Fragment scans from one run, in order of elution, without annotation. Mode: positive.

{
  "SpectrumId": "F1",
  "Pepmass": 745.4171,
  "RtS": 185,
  "masses": [130.0516, 143.1174, 169.0959, 199.0699, 201.1203, 230.1137, 240.1367, 253.1644, 254.1677, 382.2042, 399.2327, 617.3503, 737.3297, 745.4180],
  "heights": [6, 5, 5, 7, 5, 5, 7, 16, 6, 8, 5, 8, 5, 100]
}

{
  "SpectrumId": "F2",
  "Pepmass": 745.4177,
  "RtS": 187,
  "masses": [129.1005, 147.0793, 225.1199, 240.1316, 248.1265, 253.1647, 372.1974, 399.2316, 413.1702, 453.2762, 599.3474, 617.3660, 719.3157, 745.4177],
  "heights": [6, 6, 4, 8, 5, 14, 4, 11, 6, 5, 7, 11, 4, 100]
}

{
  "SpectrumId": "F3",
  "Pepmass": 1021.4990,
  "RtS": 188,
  "masses": [389.1691, 488.1642, 506.1791, 587.2295, 605.2361, 700.3129, 718.3162, 719.3320, 799.3912, 817.3867, 818.3978, 871.4150, 916.4658, 1021.5071],
  "heights": [39, 23, 24, 19, 23, 24, 49, 21, 23, 77, 32, 24, 47, 100]
}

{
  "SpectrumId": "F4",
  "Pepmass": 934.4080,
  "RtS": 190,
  "masses": [219.1489, 247.1425, 348.1842, 413.1673, 435.2238, 500.1965, 504.2470, 522.2494, 591.2772, 648.3018, 670.2716, 688.2777, 753.3207, 934.4072],
  "heights": [27, 24, 17, 22, 17, 40, 27, 18, 20, 22, 21, 28, 17, 100]
}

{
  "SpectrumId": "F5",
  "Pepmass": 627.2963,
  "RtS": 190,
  "masses": [130.0488, 147.0781, 157.0619, 166.0860, 175.1129, 183.1134, 185.0969, 235.1081, 253.1177, 270.1428, 284.0880, 424.2199, 544.2611, 624.0293],
  "heights": [28, 53, 37, 59, 27, 40, 36, 42, 59, 44, 28, 29, 28, 100]
}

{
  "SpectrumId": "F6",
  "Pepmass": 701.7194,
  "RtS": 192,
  "masses": [102.0558, 141.1019, 169.0961, 213.0857, 240.1327, 241.0822, 311.1676, 332.1407, 342.1286, 343.1365, 360.1414, 408.2218, 413.1670, 479.2555],
  "heights": [16, 32, 65, 28, 87, 28, 24, 14, 100, 19, 36, 18, 63, 28]
}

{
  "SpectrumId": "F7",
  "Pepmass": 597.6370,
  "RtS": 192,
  "masses": [102.0535, 129.1016, 146.0637, 174.0579, 175.1181, 195.1095, 201.1228, 303.1004, 319.1713, 525.2631, 533.7716, 548.7716, 582.2931, 582.7999],
  "heights": [31, 94, 43, 100, 47, 28, 27, 58, 88, 28, 34, 25, 54, 35]
}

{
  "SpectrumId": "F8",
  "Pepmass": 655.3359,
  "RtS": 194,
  "masses": [110.0722, 116.0696, 171.1095, 184.0709, 195.0416, 199.1057, 201.0957, 203.1013, 212.0650, 217.1200, 229.0924, 230.0912, 314.1677, 342.1731],
  "heights": [28, 22, 56, 20, 23, 51, 22, 21, 35, 40, 100, 26, 85, 36]
}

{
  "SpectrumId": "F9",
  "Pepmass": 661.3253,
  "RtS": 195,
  "masses": [129.1010, 157.0607, 183.1496, 187.1085, 205.1168, 283.1429, 301.1516, 396.2187, 411.2165, 414.2307, 488.1548, 510.2312, 513.3055, 545.2701],
  "heights": [67, 37, 36, 40, 60, 43, 36, 48, 36, 79, 40, 38, 100, 57]
}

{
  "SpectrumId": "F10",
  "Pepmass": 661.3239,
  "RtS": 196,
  "masses": [129.1023, 136.0744, 187.1116, 205.1190, 213.0834, 217.0810, 281.1964, 301.1500, 396.2226, 400.2157, 414.2302, 415.2373, 513.2962, 559.2720],
  "heights": [58, 45, 47, 47, 37, 56, 39, 55, 47, 66, 56, 51, 100, 38]
}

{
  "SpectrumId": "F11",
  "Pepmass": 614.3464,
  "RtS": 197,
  "masses": [120.0789, 129.1016, 136.0772, 171.1138, 177.1008, 182.0804, 185.0910, 205.0959, 239.1030, 242.1467, 302.1694, 393.1370, 399.2342, 614.3448],
  "heights": [32, 28, 17, 26, 61, 25, 25, 39, 29, 65, 100, 23, 20, 23]
}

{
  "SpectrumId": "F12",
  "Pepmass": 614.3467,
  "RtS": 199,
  "masses": [120.0796, 129.1016, 136.0735, 143.1186, 157.0960, 177.1020, 182.0790, 183.0859, 185.0900, 205.0964, 239.1004, 242.1478, 302.1692, 393.1360],
  "heights": [32, 44, 38, 31, 34, 100, 31, 34, 32, 49, 49, 49, 69, 39]
}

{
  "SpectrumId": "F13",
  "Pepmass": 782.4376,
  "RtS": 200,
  "masses": [169.0962, 187.1073, 244.1321, 254.1428, 272.1593, 341.1800, 342.1226, 342.1840, 353.2160, 371.2315, 412.2169, 424.2538, 442.2628, 782.4378],
  "heights": [7, 6, 16, 6, 8, 100, 7, 19, 9, 13, 6, 6, 8, 7]
}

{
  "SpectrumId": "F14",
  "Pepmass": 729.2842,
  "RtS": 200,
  "masses": [120.0823, 202.0800, 213.1608, 229.1154, 230.0769, 248.1243, 270.1448, 282.0748, 314.1595, 319.1323, 377.1459, 398.2062, 416.2127, 434.1595],
  "heights": [46, 44, 34, 34, 100, 46, 60, 38, 34, 53, 60, 67, 73, 38]
}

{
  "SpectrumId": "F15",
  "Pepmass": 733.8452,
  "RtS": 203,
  "masses": [131.1183, 169.0961, 227.0650, 240.1329, 245.0763, 316.1121, 317.1119, 342.1291, 349.2096, 373.1355, 387.1499, 388.1541, 462.2955, 486.2180],
  "heights": [10, 10, 29, 12, 28, 100, 18, 12, 24, 10, 63, 12, 12, 12]
}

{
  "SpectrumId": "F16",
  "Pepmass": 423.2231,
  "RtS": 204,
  "masses": [110.0701, 120.0834, 136.0740, 156.0795, 159.1098, 160.1159, 166.0848, 187.1048, 188.1140, 237.1238, 247.1135, 313.2029, 381.2206, 416.2562],
  "heights": [24, 46, 29, 19, 100, 24, 47, 44, 21, 30, 19, 20, 22, 19]
}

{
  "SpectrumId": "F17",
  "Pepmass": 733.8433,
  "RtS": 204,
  "masses": [129.1013, 159.0784, 167.0838, 227.0623, 240.1365, 245.0776, 258.1114, 288.1175, 316.1141, 317.1102, 349.2061, 387.1487, 388.1450, 421.6946],
  "heights": [31, 14, 14, 42, 17, 31, 16, 28, 100, 17, 36, 62, 26, 16]
}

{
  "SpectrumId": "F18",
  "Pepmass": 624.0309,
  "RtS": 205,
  "masses": [477.9885, 540.0047, 558.0159, 622.0285],
  "heights": [5, 14, 4, 100]
}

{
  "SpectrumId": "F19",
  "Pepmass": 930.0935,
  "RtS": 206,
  "masses": [129.1021, 185.0904, 187.1088, 205.1166, 213.0869, 326.1670, 339.2003, 454.2237, 726.3542, 825.4084, 829.0345, 829.3701, 843.8891, 930.1064],
  "heights": [24, 30, 39, 100, 59, 30, 25, 36, 19, 19, 19, 19, 37, 23]
}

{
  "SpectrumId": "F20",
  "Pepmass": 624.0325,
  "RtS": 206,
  "masses": [477.9881, 540.0047, 558.0144, 622.0281],
  "heights": [4, 12, 4, 100]
}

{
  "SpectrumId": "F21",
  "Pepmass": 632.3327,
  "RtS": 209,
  "masses": [102.0573, 110.0682, 127.0830, 129.1025, 139.0844, 159.1176, 169.0958, 173.1300, 272.1698, 299.1633, 352.1245, 415.2074, 455.2371, 455.7444],
  "heights": [22, 23, 23, 30, 22, 23, 28, 23, 100, 21, 21, 21, 26, 22]
}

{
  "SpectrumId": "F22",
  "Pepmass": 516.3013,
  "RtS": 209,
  "masses": [89.9455, 129.1011, 136.0739, 141.1003, 157.0614, 157.0984, 159.0781, 173.1286, 199.1056, 201.1242, 203.1066, 229.1596, 304.0720, 377.1978],
  "heights": [42, 76, 36, 37, 31, 41, 35, 100, 32, 53, 30, 34, 52, 40]
}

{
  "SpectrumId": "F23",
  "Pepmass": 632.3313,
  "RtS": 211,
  "masses": [136.0799, 141.1019, 155.0787, 159.1135, 169.0959, 175.1155, 187.1054, 216.1037, 272.1699, 273.1736, 455.2413, 455.7419, 539.2780, 599.2307],
  "heights": [29, 26, 23, 42, 50, 25, 25, 30, 100, 27, 24, 33, 27, 24]
}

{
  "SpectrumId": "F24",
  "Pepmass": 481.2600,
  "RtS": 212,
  "masses": [110.0704, 120.0792, 129.1019, 136.0742, 143.1164, 155.0828, 156.0749, 157.0993, 175.1171, 181.0981, 199.1029, 209.1404, 214.1317, 481.2638],
  "heights": [46, 24, 34, 39, 18, 36, 19, 22, 18, 21, 27, 18, 19, 100]
}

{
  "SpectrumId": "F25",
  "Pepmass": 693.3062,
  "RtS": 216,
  "masses": [110.0701, 156.0758, 167.1133, 169.0968, 171.1085, 174.0606, 213.0932, 227.0633, 227.1015, 316.1105, 491.7630, 531.2578, 690.3545, 693.2966],
  "heights": [47, 100, 40, 34, 27, 42, 32, 27, 35, 59, 33, 29, 25, 86]
}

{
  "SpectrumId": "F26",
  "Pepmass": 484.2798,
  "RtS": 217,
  "masses": [110.0718, 120.0791, 129.1019, 142.0608, 167.0450, 181.0942, 184.0719, 195.0376, 212.0648, 212.1024, 226.1532, 229.0922, 297.1876, 428.2860],
  "heights": [30, 23, 100, 26, 26, 24, 68, 26, 51, 22, 79, 79, 21, 41]
}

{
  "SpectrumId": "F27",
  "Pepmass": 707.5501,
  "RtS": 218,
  "masses": [101.0695, 102.0527, 129.1009, 141.0636, 159.1104, 171.0755, 185.0927, 187.1083, 196.0589, 205.1162, 213.0851, 214.0882, 230.1481, 382.1957],
  "heights": [33, 31, 58, 28, 51, 25, 100, 42, 27, 62, 85, 31, 27, 36]
}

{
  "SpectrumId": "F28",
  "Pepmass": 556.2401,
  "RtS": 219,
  "masses": [110.0711, 120.0793, 129.1037, 136.0738, 147.0758, 157.1334, 200.1067, 201.1235, 212.1406, 278.1465, 381.1788, 425.1958, 426.1961, 556.2390],
  "heights": [25, 29, 34, 31, 22, 24, 22, 22, 24, 33, 38, 100, 25, 78]
}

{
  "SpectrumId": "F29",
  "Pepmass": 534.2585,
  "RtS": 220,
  "masses": [110.0690, 120.0801, 129.1015, 136.0762, 173.0909, 173.1283, 185.0908, 187.1435, 199.1045, 201.1187, 204.1340, 229.1128, 240.1325, 418.2291],
  "heights": [55, 100, 98, 50, 53, 91, 58, 36, 37, 72, 44, 36, 40, 41]
}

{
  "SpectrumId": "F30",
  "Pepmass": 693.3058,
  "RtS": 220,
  "masses": [110.0695, 156.0736, 158.0921, 159.1156, 171.0748, 173.1242, 227.0667, 240.1319, 272.1684, 289.0889, 316.1237, 387.1503, 516.2876, 693.3060],
  "heights": [46, 70, 32, 45, 32, 46, 42, 34, 37, 35, 43, 32, 33, 100]
}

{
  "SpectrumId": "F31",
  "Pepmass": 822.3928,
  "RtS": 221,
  "masses": [205.1158, 228.1283, 253.1148, 302.1486, 330.1833, 389.1801, 398.1996, 407.1912, 408.1908, 416.2069, 494.2182, 700.3418, 717.3512, 822.3909],
  "heights": [12, 14, 18, 14, 12, 13, 13, 100, 41, 17, 15, 11, 15, 33]
}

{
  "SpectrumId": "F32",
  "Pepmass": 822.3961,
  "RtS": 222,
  "masses": [155.0801, 157.0952, 242.1048, 302.1517, 303.1535, 310.1407, 311.1698, 389.1794, 398.2020, 407.1918, 408.1965, 494.2194, 495.2372, 822.3984],
  "heights": [16, 11, 11, 18, 11, 11, 10, 12, 14, 100, 15, 13, 11, 33]
}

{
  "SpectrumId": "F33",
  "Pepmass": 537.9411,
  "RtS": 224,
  "masses": [104.0521, 110.0694, 120.0799, 129.1018, 136.0751, 147.1127, 159.0886, 173.1280, 183.1457, 187.1137, 187.1411, 201.1257, 240.1350, 277.1111],
  "heights": [23, 33, 35, 100, 30, 22, 30, 52, 26, 27, 92, 25, 48, 31]
}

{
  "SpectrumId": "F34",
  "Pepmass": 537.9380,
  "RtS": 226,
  "masses": [104.0525, 110.0741, 120.0803, 129.1017, 175.1168, 183.1098, 184.1025, 187.1438, 188.1465, 201.0858, 201.1228, 204.1316, 215.1386, 230.1190],
  "heights": [30, 37, 30, 70, 28, 23, 23, 100, 31, 50, 45, 30, 32, 24]
}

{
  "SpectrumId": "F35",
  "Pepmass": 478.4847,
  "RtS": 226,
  "masses": [110.0714, 120.0788, 129.1017, 130.0542, 159.0913, 173.0944, 173.1232, 175.1189, 197.1300, 201.1205, 213.1238, 226.1174, 391.2277, 475.3195],
  "heights": [56, 37, 100, 29, 29, 33, 32, 28, 30, 40, 29, 33, 30, 38]
}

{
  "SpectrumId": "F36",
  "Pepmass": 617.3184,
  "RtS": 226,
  "masses": [110.0739, 129.0996, 141.0990, 155.0804, 159.0821, 173.0904, 215.1410, 344.2041, 355.1654, 383.2310, 393.9639, 440.2329, 477.9912, 540.0040],
  "heights": [37, 44, 26, 29, 30, 26, 28, 24, 25, 32, 37, 25, 27, 100]
}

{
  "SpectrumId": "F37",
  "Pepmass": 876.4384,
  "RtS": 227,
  "masses": [204.0837, 258.1441, 385.2314, 413.1753, 472.2441, 503.2799, 520.1874, 573.3013, 601.2957, 602.2915, 640.2933, 688.3660, 858.3994, 876.4393],
  "heights": [17, 19, 18, 28, 34, 34, 19, 27, 34, 22, 23, 18, 19, 100]
}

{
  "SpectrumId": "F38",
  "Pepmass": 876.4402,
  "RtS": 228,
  "masses": [187.1066, 328.1927, 413.2114, 452.1841, 470.1968, 471.1983, 573.2908, 601.2901, 640.3000, 688.3447, 727.3228, 745.3498, 858.4195, 876.4395],
  "heights": [19, 17, 20, 24, 27, 19, 30, 45, 23, 26, 17, 23, 21, 100]
}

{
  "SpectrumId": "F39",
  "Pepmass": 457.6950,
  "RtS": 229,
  "masses": [110.0700, 120.0818, 122.0664, 129.1019, 132.1020, 136.0723, 143.1162, 159.1158, 183.1111, 191.0781, 200.1387, 201.1237, 209.0891, 226.1207],
  "heights": [37, 39, 34, 100, 32, 29, 39, 36, 53, 40, 50, 45, 40, 40]
}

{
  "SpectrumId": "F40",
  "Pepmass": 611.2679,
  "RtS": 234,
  "masses": [110.0709, 120.0809, 129.1053, 136.0737, 159.1117, 166.0853, 177.1028, 195.1081, 217.0924, 255.1108, 270.1152, 326.1037, 445.1813, 578.2601],
  "heights": [48, 100, 33, 51, 31, 45, 29, 33, 30, 29, 29, 31, 34, 31]
}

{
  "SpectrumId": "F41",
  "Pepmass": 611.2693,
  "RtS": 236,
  "masses": [110.0693, 120.0794, 129.0685, 129.1023, 136.0742, 159.0915, 159.1123, 184.0684, 187.1039, 201.1211, 227.1723, 228.1333, 244.1443, 281.1247],
  "heights": [81, 100, 50, 66, 47, 61, 57, 45, 48, 74, 63, 49, 51, 67]
}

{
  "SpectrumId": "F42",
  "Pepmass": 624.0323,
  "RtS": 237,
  "masses": [477.9883, 540.0048, 558.0157, 622.0290],
  "heights": [5, 13, 4, 100]
}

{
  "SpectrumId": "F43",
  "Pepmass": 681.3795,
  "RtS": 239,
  "masses": [120.0793, 136.0774, 171.0754, 279.1420, 320.1620, 337.1643, 386.2076, 386.7109, 397.2421, 434.7384, 435.2410, 483.7578, 622.0311, 678.3419],
  "heights": [44, 50, 39, 36, 56, 34, 41, 36, 58, 45, 45, 45, 100, 41]
}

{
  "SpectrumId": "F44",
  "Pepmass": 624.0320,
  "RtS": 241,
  "masses": [477.9897, 540.0056, 558.0173, 622.0291],
  "heights": [5, 12, 4, 100]
}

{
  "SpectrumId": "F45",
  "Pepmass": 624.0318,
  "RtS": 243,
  "masses": [477.9893, 540.0049, 558.0173, 622.0294],
  "heights": [5, 11, 4, 100]
}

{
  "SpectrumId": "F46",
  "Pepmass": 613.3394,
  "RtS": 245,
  "masses": [118.0855, 173.1315, 183.1498, 185.1295, 189.1237, 212.0991, 280.1637, 299.1724, 342.1841, 353.2178, 371.2215, 455.2469, 585.3174, 586.3339],
  "heights": [73, 50, 42, 41, 72, 50, 100, 64, 40, 44, 41, 58, 59, 48]
}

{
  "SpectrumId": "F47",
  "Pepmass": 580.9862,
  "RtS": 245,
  "masses": [120.0797, 127.0848, 129.1009, 136.0760, 155.0806, 181.0971, 185.1640, 204.1342, 212.1345, 233.1629, 302.1471, 337.1848, 430.2313, 579.3151],
  "heights": [35, 57, 48, 22, 100, 23, 39, 40, 26, 30, 34, 22, 31, 25]
}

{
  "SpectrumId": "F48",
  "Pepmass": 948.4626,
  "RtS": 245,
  "masses": [195.1081, 227.0636, 228.0703, 230.1143, 245.0732, 288.1163, 289.1290, 316.1135, 317.1202, 387.1488, 389.1727, 414.2051, 486.2300, 734.3236],
  "heights": [18, 44, 23, 16, 38, 37, 16, 98, 25, 100, 23, 18, 16, 18]
}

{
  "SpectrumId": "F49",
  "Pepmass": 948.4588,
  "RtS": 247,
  "masses": [227.0625, 245.0726, 288.1174, 298.1009, 301.1461, 316.1110, 317.1141, 369.1312, 387.1484, 388.1593, 389.1904, 486.2282, 814.3797, 944.4613],
  "heights": [32, 37, 26, 11, 15, 100, 14, 11, 47, 16, 12, 11, 17, 13]
}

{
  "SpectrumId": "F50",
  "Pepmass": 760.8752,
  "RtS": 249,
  "masses": [129.1014, 133.0609, 143.0812, 187.0698, 227.0651, 240.1304, 245.0747, 258.1068, 286.0991, 288.1186, 301.1496, 316.1133, 387.1493, 760.8837],
  "heights": [47, 27, 21, 25, 85, 27, 45, 40, 25, 36, 29, 100, 50, 36]
}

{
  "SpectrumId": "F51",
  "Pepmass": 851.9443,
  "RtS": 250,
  "masses": [159.1116, 182.0814, 187.1061, 209.0906, 229.1168, 279.1326, 280.1353, 286.1790, 358.1562, 390.1631, 408.1782, 599.3245, 628.3151, 709.3551],
  "heights": [8, 17, 14, 7, 7, 100, 20, 7, 6, 9, 6, 6, 6, 6]
}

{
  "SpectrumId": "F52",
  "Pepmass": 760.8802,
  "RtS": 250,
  "masses": [129.1016, 133.0599, 169.0961, 171.1101, 187.0667, 227.0644, 240.1328, 245.0738, 286.1019, 288.1164, 301.1511, 316.1141, 387.1496, 760.8755],
  "heights": [50, 33, 36, 24, 26, 100, 33, 37, 35, 29, 35, 91, 44, 53]
}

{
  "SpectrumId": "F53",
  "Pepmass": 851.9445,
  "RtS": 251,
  "masses": [159.1128, 182.0795, 187.1065, 209.0938, 226.1540, 279.1324, 280.1360, 286.1728, 287.1830, 390.1693, 408.1752, 491.7671, 570.8137, 709.3566],
  "heights": [11, 18, 19, 9, 7, 100, 24, 8, 6, 10, 9, 6, 6, 8]
}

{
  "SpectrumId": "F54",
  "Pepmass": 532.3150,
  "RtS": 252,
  "masses": [110.0724, 120.0822, 129.1024, 136.0731, 186.1226, 213.1226, 269.1230, 285.0747, 286.0786, 287.0528, 310.1755, 311.1810, 403.2391, 431.2403],
  "heights": [27, 14, 26, 16, 20, 40, 12, 100, 16, 14, 35, 13, 13, 19]
}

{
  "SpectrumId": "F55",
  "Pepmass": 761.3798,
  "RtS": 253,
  "masses": [129.1019, 133.0590, 141.1007, 143.1167, 187.1048, 197.1706, 199.1110, 227.0655, 245.0760, 316.1122, 344.1862, 387.1482, 623.0451, 761.3895],
  "heights": [100, 46, 37, 42, 36, 34, 34, 36, 63, 71, 36, 46, 34, 52]
}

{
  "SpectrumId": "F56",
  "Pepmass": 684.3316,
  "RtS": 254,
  "masses": [120.0797, 129.0998, 136.0755, 171.1133, 173.1307, 227.1114, 312.1754, 340.1489, 357.1725, 468.2491, 575.2762, 622.0294, 622.8206, 681.3392],
  "heights": [25, 30, 25, 39, 25, 19, 20, 20, 19, 26, 19, 100, 21, 24]
}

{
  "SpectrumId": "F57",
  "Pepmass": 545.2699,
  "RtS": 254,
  "masses": [110.0706, 120.0787, 129.1015, 132.1018, 136.0750, 158.0879, 166.0566, 201.1213, 234.1245, 251.1499, 303.1444, 380.1920, 402.1297, 545.2719],
  "heights": [100, 26, 43, 17, 24, 16, 21, 18, 17, 16, 58, 22, 17, 41]
}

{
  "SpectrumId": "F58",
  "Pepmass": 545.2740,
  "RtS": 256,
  "masses": [110.0712, 111.0744, 120.0823, 129.1024, 136.0750, 157.1338, 183.1531, 209.0990, 215.1281, 243.1285, 258.1074, 303.1461, 380.1938, 454.7286],
  "heights": [100, 25, 33, 47, 32, 30, 24, 26, 31, 29, 25, 71, 36, 30]
}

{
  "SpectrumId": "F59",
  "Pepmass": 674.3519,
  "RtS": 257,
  "masses": [129.1009, 136.0749, 159.1106, 173.1264, 175.1188, 185.0926, 240.1349, 347.2243, 357.1781, 498.7563, 499.2822, 514.7822, 515.2913, 638.3096],
  "heights": [83, 36, 63, 43, 45, 41, 35, 36, 34, 36, 36, 46, 100, 77]
}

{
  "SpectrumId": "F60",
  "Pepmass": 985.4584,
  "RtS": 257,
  "masses": [120.0808, 171.0741, 302.1501, 353.1844, 389.1826, 398.2050, 566.2816, 570.2518, 571.2614, 572.2579, 657.2949, 658.2928, 717.3594, 985.4560],
  "heights": [12, 11, 12, 11, 17, 14, 12, 100, 40, 14, 10, 16, 15, 50]
}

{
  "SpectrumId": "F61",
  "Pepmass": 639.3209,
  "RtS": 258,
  "masses": [120.0794, 130.0501, 136.0741, 147.0756, 173.1285, 200.1390, 201.1228, 213.0816, 235.1072, 237.1322, 243.1352, 304.1122, 321.1572, 371.1949],
  "heights": [49, 36, 31, 35, 42, 31, 52, 27, 100, 26, 37, 38, 26, 32]
}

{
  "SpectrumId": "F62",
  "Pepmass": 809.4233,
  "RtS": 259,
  "masses": [129.1024, 136.0758, 156.0770, 159.1109, 187.1071, 216.1428, 226.1516, 255.1436, 286.1741, 501.2536, 547.2460, 741.3879, 754.2867, 809.4242],
  "heights": [31, 39, 60, 47, 100, 31, 48, 33, 43, 41, 36, 45, 31, 65]
}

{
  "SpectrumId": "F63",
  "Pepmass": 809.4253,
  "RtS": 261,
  "masses": [110.0697, 129.1037, 136.0729, 156.0768, 159.1115, 187.1041, 286.1754, 342.1714, 410.2316, 446.2011, 501.2583, 501.7552, 556.3034, 628.3265],
  "heights": [54, 42, 56, 87, 100, 90, 68, 47, 40, 38, 76, 40, 47, 44]
}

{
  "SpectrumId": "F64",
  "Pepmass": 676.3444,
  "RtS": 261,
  "masses": [110.0712, 120.0792, 129.1012, 132.0977, 169.1337, 185.0956, 187.1456, 223.1549, 229.1098, 233.1436, 244.0919, 251.1473, 377.2071, 514.7928],
  "heights": [35, 34, 45, 46, 35, 36, 35, 37, 34, 46, 38, 100, 35, 38]
}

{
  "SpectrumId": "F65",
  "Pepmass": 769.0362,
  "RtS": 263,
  "masses": [120.0776, 133.0618, 136.0751, 157.0955, 175.0822, 199.1080, 217.0945, 220.0921, 235.1080, 237.1206, 263.1036, 277.1144, 299.1706, 326.1829],
  "heights": [39, 69, 35, 38, 30, 29, 36, 76, 100, 30, 40, 29, 32, 30]
}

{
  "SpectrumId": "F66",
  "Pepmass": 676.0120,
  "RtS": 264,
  "masses": [110.0709, 145.0916, 197.1251, 211.1446, 223.1529, 226.1543, 229.1202, 233.1467, 235.1125, 251.1471, 326.1690, 529.2390, 612.3231, 635.3088],
  "heights": [81, 51, 45, 45, 100, 49, 42, 76, 49, 72, 50, 63, 42, 50]
}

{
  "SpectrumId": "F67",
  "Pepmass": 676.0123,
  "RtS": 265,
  "masses": [102.0562, 110.0711, 129.1028, 136.0739, 173.1274, 183.1481, 223.1551, 233.1468, 244.0923, 251.1501, 396.1965, 486.2484, 529.2416, 571.2809],
  "heights": [41, 100, 70, 65, 50, 38, 90, 58, 40, 60, 44, 36, 67, 43]
}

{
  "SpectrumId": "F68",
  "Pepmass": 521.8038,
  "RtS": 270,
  "masses": [110.0708, 120.0795, 129.1011, 136.0761, 143.1166, 171.1095, 173.1267, 187.1424, 201.1201, 242.1486, 263.1314, 271.0580, 272.0643, 298.1743],
  "heights": [24, 47, 21, 25, 22, 30, 37, 25, 25, 30, 29, 100, 30, 25]
}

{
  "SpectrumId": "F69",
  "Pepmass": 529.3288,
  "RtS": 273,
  "masses": [110.0746, 129.1000, 136.0743, 143.1170, 183.1487, 200.1376, 201.1221, 213.1229, 215.1406, 228.1295, 229.1187, 286.1667, 312.1918, 356.1405],
  "heights": [22, 64, 28, 21, 21, 100, 28, 21, 22, 42, 26, 21, 24, 21]
}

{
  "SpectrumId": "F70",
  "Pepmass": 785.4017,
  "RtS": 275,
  "masses": [110.0740, 129.1044, 130.0504, 136.0736, 141.1008, 147.0761, 155.0804, 187.1429, 215.1378, 229.1212, 251.1510, 284.1617, 529.2380, 664.3357],
  "heights": [28, 27, 49, 29, 34, 100, 26, 29, 27, 28, 31, 35, 50, 28]
}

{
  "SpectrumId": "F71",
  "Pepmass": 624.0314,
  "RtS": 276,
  "masses": [477.9896, 540.0052, 558.0142, 622.0283],
  "heights": [6, 12, 4, 100]
}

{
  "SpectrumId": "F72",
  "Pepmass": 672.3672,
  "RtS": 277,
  "masses": [129.1013, 136.0719, 155.0787, 173.1269, 201.1207, 211.1432, 224.1035, 228.1267, 229.1557, 255.1479, 258.1466, 259.1536, 272.1693, 615.3574],
  "heights": [31, 23, 23, 95, 100, 35, 37, 23, 34, 42, 30, 28, 24, 29]
}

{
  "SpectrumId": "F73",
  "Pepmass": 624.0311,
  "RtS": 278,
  "masses": [477.9900, 540.0060, 558.0154, 622.0282],
  "heights": [5, 13, 4, 100]
}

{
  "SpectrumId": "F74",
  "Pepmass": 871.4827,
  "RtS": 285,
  "masses": [201.1194, 226.0812, 229.1532, 243.1066, 312.1331, 316.1842, 425.2113, 443.2244, 512.2416, 556.3063, 626.3248, 643.3367, 644.3408, 871.4835],
  "heights": [39, 39, 100, 94, 54, 44, 68, 88, 46, 73, 69, 73, 46, 83]
}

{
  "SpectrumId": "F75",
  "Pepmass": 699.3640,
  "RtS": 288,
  "masses": [129.1018, 157.0927, 166.0864, 185.1633, 201.1225, 213.1551, 214.1599, 215.1336, 242.1491, 260.1203, 313.1972, 371.1862, 599.3062, 644.0269],
  "heights": [55, 34, 29, 100, 59, 38, 29, 29, 36, 33, 30, 55, 29, 28]
}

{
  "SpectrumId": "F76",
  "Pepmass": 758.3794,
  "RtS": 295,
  "masses": [120.0797, 129.1012, 155.0811, 187.0642, 199.1056, 201.1231, 226.1185, 239.1495, 240.1315, 242.1113, 244.0897, 244.1244, 246.0764, 346.0992],
  "heights": [46, 100, 20, 20, 20, 20, 28, 24, 39, 25, 24, 36, 21, 23]
}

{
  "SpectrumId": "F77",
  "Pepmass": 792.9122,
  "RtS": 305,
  "masses": [126.0220, 337.2499, 462.2650, 463.2648, 480.2768, 481.2786, 482.2758, 500.2104, 501.2119, 518.2216, 519.2266, 520.2623, 536.2332, 538.2765],
  "heights": [27, 32, 59, 19, 100, 22, 17, 52, 18, 47, 17, 17, 31, 26]
}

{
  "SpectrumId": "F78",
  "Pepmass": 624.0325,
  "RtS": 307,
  "masses": [477.9866, 540.0051, 622.0287],
  "heights": [5, 11, 100]
}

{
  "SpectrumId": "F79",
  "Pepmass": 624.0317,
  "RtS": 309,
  "masses": [477.9881, 540.0048, 622.0289],
  "heights": [5, 12, 100]
}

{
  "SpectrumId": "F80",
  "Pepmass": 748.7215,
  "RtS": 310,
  "masses": [129.1027, 166.0847, 185.0888, 185.1644, 213.1567, 215.1394, 241.0836, 242.1489, 243.1363, 258.1072, 371.1894, 372.1963, 407.1890, 746.3875],
  "heights": [23, 27, 19, 100, 62, 28, 18, 44, 38, 24, 29, 28, 35, 24]
}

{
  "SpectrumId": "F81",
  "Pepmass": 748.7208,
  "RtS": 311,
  "masses": [185.0935, 185.1640, 213.1594, 214.1571, 215.1365, 242.1481, 258.1077, 340.1949, 341.2012, 354.1641, 371.1896, 407.1909, 408.1971, 746.3823],
  "heights": [16, 100, 58, 15, 26, 31, 19, 20, 18, 18, 26, 37, 17, 17]
}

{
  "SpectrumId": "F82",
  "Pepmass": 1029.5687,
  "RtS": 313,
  "masses": [126.0212, 335.2323, 353.2473, 460.2520, 462.2625, 478.2613, 479.2615, 480.2757, 481.2791, 496.2715, 497.2726, 498.2821, 514.2823, 515.2852],
  "heights": [13, 17, 13, 25, 21, 48, 12, 61, 23, 100, 27, 18, 30, 15]
}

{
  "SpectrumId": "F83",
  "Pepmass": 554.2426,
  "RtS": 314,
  "masses": [129.0997, 147.9995, 501.2229, 516.2035, 518.2244, 519.2377, 534.2155, 535.2164, 536.2366, 537.2354, 538.2361, 545.2382, 552.2299, 554.2429],
  "heights": [4, 6, 6, 7, 11, 4, 11, 4, 35, 15, 6, 5, 47, 100]
}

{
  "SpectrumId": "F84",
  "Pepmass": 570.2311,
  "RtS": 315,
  "masses": [159.0871, 212.1152, 514.1677, 516.1808, 532.2051, 534.1930, 535.2153, 536.2260, 550.1932, 552.2288, 553.2253, 554.2408, 555.2512, 570.2274],
  "heights": [14, 12, 19, 25, 13, 26, 16, 15, 13, 100, 17, 14, 17, 24]
}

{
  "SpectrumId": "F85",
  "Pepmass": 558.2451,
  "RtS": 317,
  "masses": [197.1307, 335.2315, 488.2253, 520.2312, 522.2285, 524.2468, 536.7398, 537.2299, 538.2380, 542.2474, 552.2194, 555.2499, 556.2323, 558.2424],
  "heights": [15, 10, 13, 21, 19, 14, 11, 12, 18, 11, 12, 29, 45, 100]
}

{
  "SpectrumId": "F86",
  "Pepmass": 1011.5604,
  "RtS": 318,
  "masses": [126.0215, 335.2366, 450.2681, 460.2449, 461.2484, 462.2682, 478.2589, 479.2655, 480.2762, 481.2756, 496.2717, 497.2737, 498.2757, 887.5286],
  "heights": [12, 10, 10, 15, 9, 20, 25, 14, 37, 16, 100, 36, 14, 10]
}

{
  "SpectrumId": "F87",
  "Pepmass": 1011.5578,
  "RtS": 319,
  "masses": [126.0206, 253.1236, 353.2434, 460.2529, 462.2664, 478.2594, 479.2664, 480.2751, 481.2856, 496.2720, 497.2751, 498.2725, 515.2936, 886.5443],
  "heights": [17, 8, 11, 17, 17, 40, 9, 35, 9, 100, 34, 13, 9, 10]
}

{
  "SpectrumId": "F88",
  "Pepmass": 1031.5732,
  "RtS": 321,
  "masses": [126.0218, 302.1345, 335.2344, 355.2614, 462.2637, 463.2682, 478.2600, 480.2772, 481.2746, 482.2736, 496.2718, 497.2724, 498.2835, 515.2855],
  "heights": [23, 20, 16, 16, 56, 17, 21, 100, 18, 31, 56, 28, 25, 17]
}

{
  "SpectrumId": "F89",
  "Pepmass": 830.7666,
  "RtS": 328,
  "masses": [129.1017, 173.1271, 174.1315, 201.1220, 202.1260, 205.1161, 229.1165, 283.1370, 300.1917, 326.1702, 358.1600, 429.2316, 480.2722, 578.3118],
  "heights": [66, 100, 15, 79, 24, 25, 23, 15, 26, 16, 39, 19, 15, 24]
}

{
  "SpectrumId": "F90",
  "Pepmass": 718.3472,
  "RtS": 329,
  "masses": [120.0808, 159.0890, 201.1218, 215.1369, 217.1372, 218.1394, 229.1162, 244.0919, 261.0912, 262.0923, 279.0939, 357.1766, 556.2585, 571.2534],
  "heights": [42, 40, 49, 43, 80, 46, 48, 100, 68, 41, 43, 41, 41, 47]
}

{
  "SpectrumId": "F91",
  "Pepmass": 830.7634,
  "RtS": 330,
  "masses": [129.1033, 173.1283, 174.1323, 201.1209, 205.1176, 229.1181, 259.0920, 283.1387, 300.1860, 358.1626, 359.1639, 457.2287, 558.2689, 558.2783],
  "heights": [28, 97, 30, 100, 25, 40, 24, 15, 20, 31, 17, 20, 15, 18]
}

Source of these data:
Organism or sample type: Mus musculus
Mass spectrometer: maXis
Preparation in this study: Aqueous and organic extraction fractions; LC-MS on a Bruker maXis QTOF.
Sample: extract: aqueous
Study: Mouse dataset
